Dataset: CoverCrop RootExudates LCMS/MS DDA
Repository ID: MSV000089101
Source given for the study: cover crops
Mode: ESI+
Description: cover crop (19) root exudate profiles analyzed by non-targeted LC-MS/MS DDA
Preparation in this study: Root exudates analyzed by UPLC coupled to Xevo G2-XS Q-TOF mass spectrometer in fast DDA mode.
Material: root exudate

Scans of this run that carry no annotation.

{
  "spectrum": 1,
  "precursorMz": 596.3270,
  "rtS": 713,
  "moz": [341.057,353.743,373.277,423.251,439.136,537.354,538.301,545.312,546.299,549.294,551.393,579.317,579.589,596.331],
  "height": [7,8,7,11,7,13,15,14,10,23,9,8,9,100]
}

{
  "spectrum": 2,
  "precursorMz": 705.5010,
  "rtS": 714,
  "moz": [151.147,238.150,292.097,302.951,303.230,390.208,405.191,443.344,505.454,515.457,564.471,564.511,565.511,705.511],
  "height": [2,2,3,2,4,3,4,4,5,3,3,14,8,100]
}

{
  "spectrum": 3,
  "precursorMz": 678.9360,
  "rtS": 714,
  "moz": [107.085,175.144,237.150,315.200,340.212,375.154,406.775,542.915,553.306,560.134,596.934,638.944,649.507,656.085],
  "height": [50,46,42,58,44,42,100,74,52,76,44,62,60,54]
}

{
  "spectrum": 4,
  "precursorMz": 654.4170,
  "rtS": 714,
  "moz": [131.113,191.012,197.980,232.069,299.259,364.859,374.721,389.328,396.199,564.497,572.961,597.833,619.411,625.826],
  "height": [53,55,61,74,55,55,58,100,79,63,79,89,61,55]
}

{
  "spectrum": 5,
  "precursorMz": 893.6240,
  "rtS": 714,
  "moz": [195.105,224.034,384.879,546.279,566.850,589.670,597.342,607.725,708.266,794.795,813.692,848.268,854.003,893.619],
  "height": [2,2,2,2,2,2,3,2,2,3,3,2,3,100]
}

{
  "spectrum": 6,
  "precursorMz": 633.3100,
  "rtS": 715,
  "moz": [80.954,121.101,163.116,186.122,209.067,318.736,339.152,339.958,429.334,435.037,496.303,513.383,550.831,556.857],
  "height": [94,83,69,69,58,64,58,67,56,56,61,61,100,58]
}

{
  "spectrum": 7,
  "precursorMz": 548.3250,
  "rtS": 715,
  "moz": [122.063,191.070,293.223,302.017,388.015,388.101,390.297,391.139,397.276,443.088,485.361,508.177,508.207,515.429],
  "height": [53,51,65,55,47,49,41,59,45,100,49,63,47,69]
}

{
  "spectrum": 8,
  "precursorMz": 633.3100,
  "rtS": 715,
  "moz": [96.924,126.108,156.113,160.182,247.057,285.032,331.240,343.732,425.413,451.172,498.256,503.848,588.987,603.453],
  "height": [38,98,70,100,38,39,50,59,43,41,43,54,43,43]
}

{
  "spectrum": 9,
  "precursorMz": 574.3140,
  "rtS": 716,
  "moz": [123.079,193.085,236.139,237.142,269.045,273.185,452.770,455.222,483.359,488.878,515.049,523.297,530.295,534.304],
  "height": [65,65,59,62,70,78,59,70,95,59,100,89,70,70]
}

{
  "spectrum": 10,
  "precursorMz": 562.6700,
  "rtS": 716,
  "moz": [79.057,139.928,145.043,147.114,269.018,273.150,366.258,394.249,398.722,433.369,445.117,460.413,515.424,549.851],
  "height": [47,59,62,48,71,47,62,43,43,100,47,45,84,47]
}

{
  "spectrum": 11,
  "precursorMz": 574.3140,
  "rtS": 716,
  "moz": [139.906,176.040,193.142,233.184,252.105,304.224,316.955,329.163,375.217,393.002,447.224,448.981,495.309,564.004],
  "height": [34,35,87,41,100,48,27,28,45,30,45,38,38,35]
}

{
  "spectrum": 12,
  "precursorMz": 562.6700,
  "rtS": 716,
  "moz": [89.061,97.104,123.117,185.088,286.096,335.157,337.298,374.110,403.217,423.146,521.309,521.463,522.385,546.357],
  "height": [33,33,62,33,38,35,35,100,33,45,40,37,37,43]
}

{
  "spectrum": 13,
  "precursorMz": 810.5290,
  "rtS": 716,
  "moz": [355.064,479.264,491.397,530.781,552.762,640.205,667.078,699.536,753.387,764.504,765.096,769.589,794.476,810.532],
  "height": [5,5,4,11,5,9,4,6,4,5,4,5,5,100]
}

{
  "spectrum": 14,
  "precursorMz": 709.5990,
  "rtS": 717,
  "moz": [115.086,175.077,205.165,337.229,365.255,379.325,379.341,379.355,380.325,397.353,406.264,437.247,463.381,665.920],
  "height": [51,29,23,17,19,100,84,43,50,86,26,20,26,24]
}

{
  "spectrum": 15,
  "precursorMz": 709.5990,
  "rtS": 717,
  "moz": [115.088,115.094,187.039,189.116,362.664,379.327,379.344,380.301,380.328,397.335,397.352,398.354,669.357,709.609],
  "height": [13,9,12,6,9,25,28,8,10,24,15,8,7,100]
}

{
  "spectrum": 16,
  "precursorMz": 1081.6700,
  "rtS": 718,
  "moz": [259.016,289.082,291.203,421.292,507.088,651.620,719.219,725.393,759.826,860.886,878.960,968.029,1031.949,1081.682],
  "height": [12,11,13,9,10,10,9,10,10,17,17,10,12,100]
}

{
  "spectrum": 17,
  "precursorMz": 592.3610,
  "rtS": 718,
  "moz": [151.067,200.863,221.146,233.101,263.107,276.902,331.227,367.206,391.057,451.787,525.861,529.339,551.294,555.547],
  "height": [56,100,95,53,63,53,79,95,72,58,84,58,95,58]
}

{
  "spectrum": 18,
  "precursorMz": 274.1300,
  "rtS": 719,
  "moz": [88.073,102.089,103.019,122.976,124.036,145.084,169.104,171.112,189.103,204.079,233.173,256.256,258.130,259.134],
  "height": [41,27,17,26,19,22,26,24,21,21,18,35,29,100]
}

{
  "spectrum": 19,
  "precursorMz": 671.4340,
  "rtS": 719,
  "moz": [97.063,99.087,123.079,186.076,254.092,276.190,283.259,283.840,328.135,523.349,526.333,549.907,654.612,671.439],
  "height": [6,6,8,6,7,11,8,7,8,6,6,8,6,100]
}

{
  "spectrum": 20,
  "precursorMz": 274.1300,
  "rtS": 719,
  "moz": [89.077,110.077,145.061,149.077,163.038,176.089,196.119,215.070,217.137,230.242,234.153,244.111,256.260,259.129],
  "height": [34,36,31,30,59,47,40,34,54,30,100,30,40,37]
}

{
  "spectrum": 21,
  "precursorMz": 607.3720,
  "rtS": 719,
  "moz": [126.053,271.016,271.155,273.121,347.164,363.018,386.358,397.213,408.035,442.946,487.395,493.306,512.268,585.259],
  "height": [31,36,29,33,29,32,32,100,35,33,40,29,31,37]
}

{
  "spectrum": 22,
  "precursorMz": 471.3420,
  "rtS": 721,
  "moz": [107.972,189.127,196.874,280.924,318.884,319.155,395.123,413.195,430.257,431.252,431.298,451.254,453.305,454.292],
  "height": [51,100,70,47,60,53,58,47,51,56,56,49,60,88]
}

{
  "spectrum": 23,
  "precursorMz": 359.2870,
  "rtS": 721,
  "moz": [67.055,71.088,78.989,81.070,83.088,85.101,95.089,109.100,109.106,109.113,116.052,175.072,202.172,215.087],
  "height": [40,63,30,52,72,100,98,49,30,28,44,34,24,50]
}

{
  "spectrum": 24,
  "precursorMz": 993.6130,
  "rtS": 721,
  "moz": [504.893,703.080,727.778,773.262,800.613,804.958,807.540,891.515,891.552,891.575,949.985,953.979,993.601],
  "height": [1,1,1,1,2,1,1,1,1,1,1,1,100]
}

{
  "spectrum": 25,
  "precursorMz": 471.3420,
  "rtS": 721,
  "moz": [139.110,146.917,149.138,163.148,183.139,193.016,213.119,247.075,288.210,321.265,362.038,379.876,427.156,471.335],
  "height": [38,41,49,72,57,45,100,77,41,53,40,77,55,66]
}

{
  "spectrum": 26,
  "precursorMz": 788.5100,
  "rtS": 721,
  "moz": [115.110,173.153,293.143,409.235,482.389,486.330,512.133,524.386,545.249,592.862,652.031,747.444,749.393,770.510],
  "height": [39,100,30,36,23,23,43,24,23,23,21,73,46,36]
}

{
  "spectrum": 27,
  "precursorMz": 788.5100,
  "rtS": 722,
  "moz": [59.051,161.122,347.280,432.031,489.812,614.484,668.446,691.434,695.726,698.233,706.950,707.447,771.573,788.519],
  "height": [7,6,18,10,6,6,6,7,26,8,7,6,8,100]
}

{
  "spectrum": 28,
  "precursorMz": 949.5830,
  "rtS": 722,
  "moz": [304.094,583.306,588.141,588.632,623.351,691.004,695.576,739.487,744.935,825.282,858.458,864.156,908.333,949.572],
  "height": [1,1,1,1,1,1,1,1,1,1,1,2,1,100]
}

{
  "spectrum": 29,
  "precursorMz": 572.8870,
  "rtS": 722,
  "moz": [115.080,117.094,131.096,144.084,147.118,157.128,184.108,204.139,223.889,287.152,318.233,399.188,510.400,515.283],
  "height": [70,100,29,65,28,46,27,28,32,28,33,27,25,25]
}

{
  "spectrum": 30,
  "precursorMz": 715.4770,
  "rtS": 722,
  "moz": [385.152,469.336,481.291,534.581,537.009,592.239,601.428,609.528,627.020,657.457,669.454,680.313,697.422,715.485],
  "height": [2,2,2,2,2,2,2,2,3,2,3,3,2,100]
}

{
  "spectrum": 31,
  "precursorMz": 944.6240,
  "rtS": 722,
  "moz": [138.998,227.201,227.210,228.204,299.829,641.439,673.403,727.457,733.476,866.021,903.883,926.434,927.544,944.612],
  "height": [5,27,13,10,6,5,8,6,5,5,5,5,5,100]
}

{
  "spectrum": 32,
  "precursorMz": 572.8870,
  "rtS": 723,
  "moz": [81.031,102.075,115.080,137.057,153.087,228.149,246.046,291.169,371.230,444.201,457.299,488.328,531.505,555.417],
  "height": [29,100,39,29,28,31,31,63,39,28,28,28,29,60]
}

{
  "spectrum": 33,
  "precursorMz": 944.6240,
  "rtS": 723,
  "moz": [181.049,227.193,255.150,313.158,327.261,342.745,493.311,661.301,752.456,813.848,830.259,860.592,882.149,944.616],
  "height": [6,11,9,14,7,6,8,6,7,8,6,6,7,100]
}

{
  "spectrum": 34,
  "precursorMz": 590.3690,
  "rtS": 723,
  "moz": [204.090,233.173,251.163,272.796,288.200,361.759,392.267,436.298,476.929,491.368,518.360,549.377,550.043,590.375],
  "height": [10,8,9,8,16,8,11,9,8,12,8,8,13,100]
}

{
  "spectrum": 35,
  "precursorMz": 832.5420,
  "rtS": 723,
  "moz": [207.037,221.082,341.030,355.068,355.081,356.085,383.148,406.276,419.439,424.932,562.208,565.408,572.055,767.968],
  "height": [38,34,37,100,80,41,62,32,58,33,33,63,38,30]
}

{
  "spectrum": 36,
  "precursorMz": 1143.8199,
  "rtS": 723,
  "moz": [336.148,408.311,662.962,826.494,838.854,1000.880,1102.980,1114.747,1143.807],
  "height": [4,3,4,5,4,4,4,6,100]
}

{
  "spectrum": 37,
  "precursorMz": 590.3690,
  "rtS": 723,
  "moz": [175.036,175.065,203.178,306.212,308.135,370.823,430.896,451.046,467.318,475.053,533.347,545.359,549.344,550.246],
  "height": [43,37,37,41,41,37,37,46,100,39,41,78,37,39]
}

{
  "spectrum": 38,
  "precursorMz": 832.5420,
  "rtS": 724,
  "moz": [221.087,247.098,281.059,355.077,356.085,357.072,415.041,550.003,597.260,697.237,714.864,816.644,832.544],
  "height": [17,10,15,34,20,10,7,11,8,8,10,8,100]
}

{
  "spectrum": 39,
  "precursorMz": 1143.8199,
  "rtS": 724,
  "moz": [371.713,473.401,598.043,841.199,868.072,940.838,944.203,1044.619,1046.690,1099.539,1143.831],
  "height": [12,28,12,13,13,25,23,14,12,13,100]
}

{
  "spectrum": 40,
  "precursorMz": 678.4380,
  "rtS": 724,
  "moz": [115.094,196.132,253.175,255.087,314.852,337.172,406.062,415.040,428.237,524.369,547.327,606.213,621.501,655.882],
  "height": [41,36,92,32,32,30,66,32,38,34,46,38,32,100]
}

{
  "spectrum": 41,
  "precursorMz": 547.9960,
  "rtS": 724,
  "moz": [140.120,144.085,173.012,177.107,205.008,235.139,305.041,389.185,421.347,426.283,443.985,476.337,487.325,508.281],
  "height": [100,70,68,62,47,66,55,57,49,79,51,49,53,51]
}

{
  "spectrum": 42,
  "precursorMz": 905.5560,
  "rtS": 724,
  "moz": [112.082,221.099,340.273,379.916,513.297,614.665,626.956,691.089,695.099,787.119,861.161,903.070,905.552],
  "height": [1,3,1,1,2,1,2,2,1,1,1,1,100]
}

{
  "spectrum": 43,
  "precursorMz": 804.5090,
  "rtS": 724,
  "moz": [274.174,376.742,415.724,435.325,445.025,445.976,519.418,629.860,675.413,751.789,759.293,762.993,777.388,804.511],
  "height": [3,3,3,3,3,5,3,3,3,5,3,3,4,100]
}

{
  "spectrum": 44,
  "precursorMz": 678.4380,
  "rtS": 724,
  "moz": [123.077,145.104,297.178,365.745,390.710,404.097,410.408,423.276,458.871,497.423,525.939,544.021,596.740,678.448],
  "height": [3,5,3,3,3,4,5,3,3,8,5,3,3,100]
}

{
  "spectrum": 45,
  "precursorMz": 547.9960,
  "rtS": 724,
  "moz": [161.125,163.114,197.167,210.192,271.328,318.181,379.308,489.367,489.395,502.453,513.108,526.364,529.345,531.478],
  "height": [51,40,40,45,62,45,100,60,45,66,43,43,67,69]
}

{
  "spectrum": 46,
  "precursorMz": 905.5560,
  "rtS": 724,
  "moz": [123.949,273.164,417.026,541.299,685.134,685.247,689.417,706.929,717.676,762.490,799.840,877.571,888.472,905.545],
  "height": [2,2,1,2,1,1,2,1,1,1,1,1,1,100]
}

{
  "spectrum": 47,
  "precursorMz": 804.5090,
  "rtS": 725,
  "moz": [115.079,307.206,311.198,316.787,346.137,352.252,373.228,406.120,665.333,666.250,760.480,770.063,775.646,804.520],
  "height": [2,2,2,2,3,5,5,3,2,2,4,7,2,100]
}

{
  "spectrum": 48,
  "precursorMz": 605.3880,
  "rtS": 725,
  "moz": [131.076,363.149,379.710,400.097,400.956,412.947,424.333,447.787,476.221,506.211,548.792,569.254,583.369,587.321],
  "height": [28,22,23,27,39,22,23,36,63,100,23,30,25,25]
}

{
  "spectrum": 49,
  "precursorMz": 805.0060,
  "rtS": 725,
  "moz": [117.092,265.171,390.228,465.121,468.211,479.854,577.061,631.097,641.333,718.605,764.782,765.573,787.193,805.009],
  "height": [3,4,4,8,4,5,4,5,4,4,4,10,4,100]
}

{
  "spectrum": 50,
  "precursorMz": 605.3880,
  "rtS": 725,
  "moz": [138.093,202.041,233.174,352.752,390.817,396.986,408.203,419.769,434.257,450.820,496.297,551.368,582.360,588.469],
  "height": [41,34,48,34,38,33,56,100,43,34,48,57,39,39]
}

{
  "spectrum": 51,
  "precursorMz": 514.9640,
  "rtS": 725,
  "moz": [91.055,164.984,207.214,210.113,242.855,287.200,289.267,293.870,303.177,306.135,425.086,431.373,474.392,475.371],
  "height": [29,35,32,26,43,43,45,33,27,40,30,100,60,55]
}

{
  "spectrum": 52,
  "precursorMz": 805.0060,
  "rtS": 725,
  "moz": [155.178,159.143,278.217,322.953,352.965,420.728,422.305,525.269,537.315,553.345,584.733,602.580,784.509,805.011],
  "height": [6,6,5,6,6,6,9,6,7,6,6,7,11,100]
}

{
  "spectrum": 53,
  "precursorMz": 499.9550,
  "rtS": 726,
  "moz": [133.087,149.051,232.090,242.939,276.119,287.093,315.177,356.274,412.988,414.350,458.227,462.312,467.432,482.333],
  "height": [67,67,63,83,67,67,83,90,100,70,70,83,67,80]
}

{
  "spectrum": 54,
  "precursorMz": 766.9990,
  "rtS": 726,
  "moz": [146.003,229.128,277.072,493.388,517.667,524.696,551.279,559.780,560.764,572.103,709.390,738.967,759.527,767.010],
  "height": [5,3,3,3,3,3,3,3,3,8,4,4,3,100]
}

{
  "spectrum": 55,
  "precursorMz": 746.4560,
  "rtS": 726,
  "moz": [89.056,195.003,259.167,337.005,435.182,509.068,523.214,530.792,545.362,600.327,632.156,716.954,717.725,746.460],
  "height": [3,3,9,3,5,7,5,3,3,4,4,7,4,100]
}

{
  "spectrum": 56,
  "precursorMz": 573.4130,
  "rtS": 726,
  "moz": [173.084,174.062,175.155,194.117,279.193,302.122,343.073,361.276,470.243,481.266,490.124,516.358,529.420,556.170],
  "height": [57,64,68,57,84,64,75,93,48,100,55,48,52,61]
}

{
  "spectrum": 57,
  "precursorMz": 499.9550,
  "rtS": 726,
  "moz": [143.112,174.024,175.020,231.090,281.004,284.847,297.198,301.137,328.198,419.311,458.292,459.295,479.293,482.348],
  "height": [31,30,49,48,39,33,38,30,100,88,34,33,31,33]
}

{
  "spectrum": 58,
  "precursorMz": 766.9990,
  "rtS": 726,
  "moz": [209.158,240.111,413.730,418.935,499.994,603.375,664.474,709.198,725.451,738.473,738.492,739.004,758.975,767.007],
  "height": [6,5,3,3,6,3,7,4,3,9,8,7,10,100]
}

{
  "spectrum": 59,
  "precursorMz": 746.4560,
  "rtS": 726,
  "moz": [103.079,133.093,285.294,428.267,491.055,523.357,545.344,565.067,678.379,688.386,705.513,717.971,724.870,746.457],
  "height": [3,4,4,5,2,4,3,2,4,3,2,4,4,100]
}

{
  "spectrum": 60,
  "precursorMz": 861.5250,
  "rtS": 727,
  "moz": [117.088,190.809,343.762,504.905,633.492,668.547,716.446,726.336,759.977,779.965,816.939,861.518],
  "height": [2,2,2,3,2,2,4,2,2,3,2,100]
}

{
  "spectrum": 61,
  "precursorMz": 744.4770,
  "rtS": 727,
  "moz": [226.949,341.226,405.086,496.927,524.239,554.295,566.434,621.395,663.901,699.129,704.386,704.946,707.724,716.456],
  "height": [100,52,55,50,57,52,48,74,62,67,57,57,98,97]
}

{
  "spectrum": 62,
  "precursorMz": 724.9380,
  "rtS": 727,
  "moz": [99.081,164.010,210.116,211.207,312.794,366.282,507.341,610.325,615.108,680.826,681.424,706.039,706.159,724.949],
  "height": [2,5,2,2,2,3,3,2,3,2,2,2,5,100]
}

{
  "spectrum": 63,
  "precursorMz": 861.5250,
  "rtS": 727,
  "moz": [147.108,477.166,525.769,545.060,563.361,688.735,692.484,706.097,725.970,759.036,818.962,821.058,839.614,861.519],
  "height": [3,3,4,2,4,2,3,4,3,3,2,2,4,100]
}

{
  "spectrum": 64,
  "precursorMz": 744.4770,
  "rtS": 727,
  "moz": [183.960,195.013,196.093,240.112,387.049,444.837,497.160,506.246,569.876,637.347,684.352,716.459,740.312,744.488],
  "height": [2,2,3,3,3,3,4,2,4,2,4,6,3,100]
}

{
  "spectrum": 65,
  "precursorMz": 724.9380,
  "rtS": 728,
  "moz": [115.083,156.997,177.120,280.078,292.208,338.940,515.138,597.048,634.510,678.399,694.941,696.435,704.421,711.279],
  "height": [67,78,67,78,78,72,100,78,81,92,92,92,69,69]
}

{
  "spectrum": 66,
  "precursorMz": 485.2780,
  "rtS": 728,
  "moz": [123.045,133.102,191.147,192.100,238.984,329.175,345.290,355.260,361.152,374.034,436.971,439.285,445.350,485.282],
  "height": [47,44,52,34,44,37,39,35,35,63,42,77,37,100]
}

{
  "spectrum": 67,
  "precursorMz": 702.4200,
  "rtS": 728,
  "moz": [133.084,180.105,241.254,274.835,326.973,351.183,503.321,578.624,587.908,647.894,662.981,672.946,673.444,673.463],
  "height": [18,18,22,18,23,17,27,18,20,45,26,100,20,20]
}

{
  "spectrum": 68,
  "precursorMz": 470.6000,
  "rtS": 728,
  "moz": [133.074,161.017,162.133,163.109,175.965,207.168,278.127,285.009,315.151,328.983,342.258,368.150,389.025,389.274],
  "height": [72,48,46,40,100,50,40,42,44,40,62,72,60,60]
}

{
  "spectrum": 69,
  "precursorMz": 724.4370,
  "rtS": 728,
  "moz": [241.214,271.016,288.005,405.116,406.079,463.538,530.060,572.331,580.861,612.037,658.920,667.872,694.934,695.444],
  "height": [36,64,43,57,40,45,40,47,64,68,38,40,41,100]
}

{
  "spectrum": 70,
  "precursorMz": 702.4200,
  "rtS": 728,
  "moz": [101.097,113.135,119.063,123.943,133.088,191.175,236.185,531.928,539.027,629.320,651.556,663.004,673.436,673.475],
  "height": [45,47,57,43,47,53,55,45,47,45,92,100,47,47]
}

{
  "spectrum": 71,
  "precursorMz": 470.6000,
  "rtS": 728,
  "moz": [127.042,129.104,137.095,175.122,212.903,228.992,237.093,275.274,359.085,403.775,413.348,421.455,429.201,431.322],
  "height": [60,63,74,63,86,100,60,66,69,63,63,60,69,74]
}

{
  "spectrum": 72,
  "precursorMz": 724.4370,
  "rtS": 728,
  "moz": [215.149,233.119,312.167,358.215,359.157,508.422,539.673,623.373,683.940,694.929,694.956,695.447,707.522,724.440],
  "height": [12,12,14,12,10,11,10,9,16,11,29,45,24,100]
}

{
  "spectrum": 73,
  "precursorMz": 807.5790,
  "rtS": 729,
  "moz": [89.056,238.938,239.139,485.562,525.979,691.502,723.977,763.603,764.531,774.513,780.398,789.547,792.955,807.587],
  "height": [4,3,2,4,3,2,2,3,3,2,2,3,3,100]
}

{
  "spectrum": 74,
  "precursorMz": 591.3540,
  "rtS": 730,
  "moz": [59.048,115.064,117.086,133.091,196.124,357.171,365.267,392.277,392.288,401.377,468.047,472.826,517.312,562.870],
  "height": [28,60,28,53,31,37,48,27,62,41,32,36,28,100]
}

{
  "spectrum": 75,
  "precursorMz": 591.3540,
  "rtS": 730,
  "moz": [81.069,117.086,133.880,161.022,162.120,164.108,263.233,368.160,395.036,419.130,483.775,524.286,546.350,550.021],
  "height": [57,49,100,90,61,53,61,65,71,80,63,49,59,49]
}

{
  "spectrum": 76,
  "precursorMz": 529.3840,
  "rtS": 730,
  "moz": [89.065,166.025,181.907,223.136,301.163,311.191,329.088,345.189,347.268,458.689,474.249,493.560,501.332,502.337],
  "height": [93,100,66,55,75,80,55,84,57,68,68,89,83,59]
}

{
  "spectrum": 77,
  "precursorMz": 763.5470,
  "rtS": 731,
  "moz": [115.078,195.107,215.148,231.066,290.082,307.209,389.281,408.684,409.863,605.209,718.414,719.470,729.988,763.540],
  "height": [9,6,7,5,6,6,6,6,6,9,8,6,6,100]
}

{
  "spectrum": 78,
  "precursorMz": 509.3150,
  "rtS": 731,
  "moz": [149.128,183.208,227.035,239.160,248.144,289.141,290.071,308.778,311.140,462.372,469.286,469.316,488.306,504.227],
  "height": [27,21,22,43,31,22,66,21,100,26,39,24,28,30]
}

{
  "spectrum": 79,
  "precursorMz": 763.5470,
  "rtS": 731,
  "moz": [207.150,216.079,223.078,310.197,485.381,510.253,526.062,562.152,606.895,645.275,678.415,682.973,722.482,763.552],
  "height": [3,3,2,2,3,2,2,2,2,2,2,2,2,100]
}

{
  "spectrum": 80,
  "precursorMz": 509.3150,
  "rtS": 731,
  "moz": [107.087,196.867,201.167,259.123,296.881,366.203,378.233,404.123,417.206,438.349,441.859,474.360,479.289,492.367],
  "height": [52,48,56,39,50,41,56,100,61,46,57,87,54,50]
}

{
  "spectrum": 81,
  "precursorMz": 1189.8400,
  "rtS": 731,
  "moz": [597.712,637.397,648.878,778.994,829.837,914.839,1013.432,1014.913,1099.593,1145.104,1150.930,1152.944,1189.840],
  "height": [8,13,6,5,6,6,5,6,6,10,9,8,100]
}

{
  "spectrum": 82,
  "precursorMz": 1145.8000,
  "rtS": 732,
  "moz": [96.924,351.222,499.827,526.340,572.241,713.756,737.865,762.354,783.887,830.100,854.821,1083.690,1145.795],
  "height": [2,2,2,2,2,2,2,4,2,2,2,2,100]
}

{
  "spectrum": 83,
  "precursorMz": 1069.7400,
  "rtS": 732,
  "moz": [158.972,269.134,570.339,622.044,646.507,701.608,714.638,728.470,756.208,889.959,907.115,916.976,988.595,1052.604],
  "height": [40,37,43,38,35,40,35,33,46,35,33,41,38,100]
}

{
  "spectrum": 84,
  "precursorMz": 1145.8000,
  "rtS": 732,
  "moz": [779.815,806.591,1025.791,1030.494,1056.606,1100.623,1113.858,1127.698,1129.535],
  "height": [61,100,68,58,68,68,81,65,58]
}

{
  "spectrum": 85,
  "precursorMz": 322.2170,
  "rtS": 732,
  "moz": [91.053,106.071,165.874,175.035,196.880,207.094,211.138,213.149,219.100,219.116,242.245,250.244,282.059,322.218],
  "height": [84,47,34,35,37,29,31,29,31,75,32,34,38,100]
}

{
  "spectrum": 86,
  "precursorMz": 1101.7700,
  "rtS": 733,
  "moz": [411.186,415.720,573.240,593.112,697.704,728.914,876.642,883.167,898.245,931.965,968.901,1038.544,1052.899,1083.996],
  "height": [67,36,38,36,42,100,36,65,55,35,35,40,51,47]
}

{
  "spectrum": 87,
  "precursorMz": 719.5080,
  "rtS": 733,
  "moz": [133.086,215.153,261.008,276.052,301.702,413.279,417.032,465.817,501.236,552.338,562.366,570.358,602.543,605.305],
  "height": [25,29,39,32,32,28,28,25,100,33,31,27,41,39]
}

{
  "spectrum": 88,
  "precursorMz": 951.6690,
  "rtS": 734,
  "moz": [434.211,466.232,504.819,562.016,597.158,613.776,629.236,741.951,750.110,806.920,890.637,939.096,949.946,951.661],
  "height": [2,1,2,3,2,2,2,2,3,4,4,2,2,100]
}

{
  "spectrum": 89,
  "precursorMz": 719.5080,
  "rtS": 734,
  "moz": [244.164,387.235,399.734,477.305,507.318,518.333,604.652,619.408,636.329,638.409,661.359,673.451,685.441,702.164],
  "height": [56,56,47,98,53,56,47,88,51,58,79,47,47,100]
}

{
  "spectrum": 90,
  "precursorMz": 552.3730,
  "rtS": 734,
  "moz": [97.101,133.082,153.094,161.098,166.098,169.165,394.232,416.396,428.284,488.978,511.294,512.234,518.352,534.297],
  "height": [46,36,42,39,51,51,37,54,36,45,45,55,100,36]
}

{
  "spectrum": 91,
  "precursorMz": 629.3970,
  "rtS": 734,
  "moz": [87.047,156.106,166.087,259.041,352.909,369.147,396.239,401.120,415.245,430.271,461.356,466.804,493.293,610.340],
  "height": [44,69,56,39,40,33,39,36,34,100,36,41,34,56]
}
